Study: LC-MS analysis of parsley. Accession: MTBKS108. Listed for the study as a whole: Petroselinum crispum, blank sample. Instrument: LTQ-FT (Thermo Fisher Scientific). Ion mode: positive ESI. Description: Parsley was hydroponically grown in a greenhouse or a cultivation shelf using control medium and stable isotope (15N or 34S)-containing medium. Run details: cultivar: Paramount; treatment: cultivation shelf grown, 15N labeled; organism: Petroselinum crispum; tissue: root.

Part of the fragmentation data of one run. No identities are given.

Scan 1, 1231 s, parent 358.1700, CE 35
peak_list:
  340.6834: 61
  339.7721: 9
  295.0166: 100
  258.7325: 50
  241.0091: 3
  226.1505: 2
  208.8741: 14
  178.9673: 4
  162.9397: 2
  150.0179: 2
  114.9714: 11

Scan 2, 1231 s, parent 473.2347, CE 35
peak_list:
  455.3108: 60
  454.2629: 18
  427.0716: 12
  389.2715: 8
  340.9232: 10
  340.1935: 10
  295.0966: 22
  275.1765: 25
  265.1954: 100
  258.7777: 15
  239.1183: 9
  221.1032: 6
  175.0832: 10
  133.0851: 34

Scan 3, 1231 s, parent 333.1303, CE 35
peak_list:
  315.1697: 100
  171.1050: 8
  152.9622: 7
  109.0657: 2

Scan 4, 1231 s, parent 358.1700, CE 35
peak_list:
  341.9385: 7
  340.7518: 71
  339.8958: 7
  295.9352: 14
  294.9830: 100
  294.3017: 20
  258.7920: 42
  257.7419: 4
  240.8756: 3
  227.0815: 3
  208.8517: 13
  178.8499: 4
  151.0020: 2
  114.9874: 8

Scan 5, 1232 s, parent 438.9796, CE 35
peak_list:
  420.9519: 100
  403.0005: 10
  395.0768: 9
  394.0840: 66
  376.9769: 5
  333.0651: 8
  305.0931: 4

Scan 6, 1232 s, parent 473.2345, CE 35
peak_list:
  455.2078: 48
  437.2852: 7
  340.7876: 15
  295.1075: 25
  280.9112: 5
  276.8503: 4
  275.1946: 22
  265.1567: 100
  258.9252: 10
  258.1289: 5
  257.2018: 4
  175.1458: 6
  169.1338: 3
  133.0760: 22

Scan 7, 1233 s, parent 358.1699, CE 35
peak_list:
  340.7822: 56
  339.8912: 11
  295.0445: 100
  277.1296: 2
  258.7403: 46
  240.9626: 3
  226.0903: 3
  209.0551: 10
  178.7816: 3
  162.9727: 3
  114.9939: 9

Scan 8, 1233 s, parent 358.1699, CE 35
peak_list:
  340.9041: 70
  339.7931: 9
  296.0397: 10
  294.8856: 100
  276.8626: 2
  259.9175: 3
  258.7830: 33
  257.9727: 3
  208.7791: 11
  178.9085: 2
  114.9431: 6

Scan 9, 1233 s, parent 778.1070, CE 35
peak_list:
  714.9399: 60
  645.2426: 92
  635.5943: 100
  569.8973: 74
  507.2134: 56
  437.9865: 88

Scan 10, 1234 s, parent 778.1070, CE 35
peak_list:
  759.8189: 100
  680.2414: 85
  569.9343: 92
  525.4053: 85
  437.9550: 98

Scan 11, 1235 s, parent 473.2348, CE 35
peak_list:
  455.1705: 47
  454.4546: 11
  427.2880: 8
  389.2242: 4
  383.2547: 4
  368.3683: 4
  340.6552: 18
  295.0525: 23
  275.1761: 19
  265.0277: 100
  239.0182: 4
  221.1391: 6
  175.1333: 15
  133.1145: 22

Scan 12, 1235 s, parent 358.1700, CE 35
peak_list:
  340.8227: 44
  339.9717: 10
  294.8680: 100
  258.8893: 28
  258.2803: 9
  208.8550: 10
  114.9667: 7
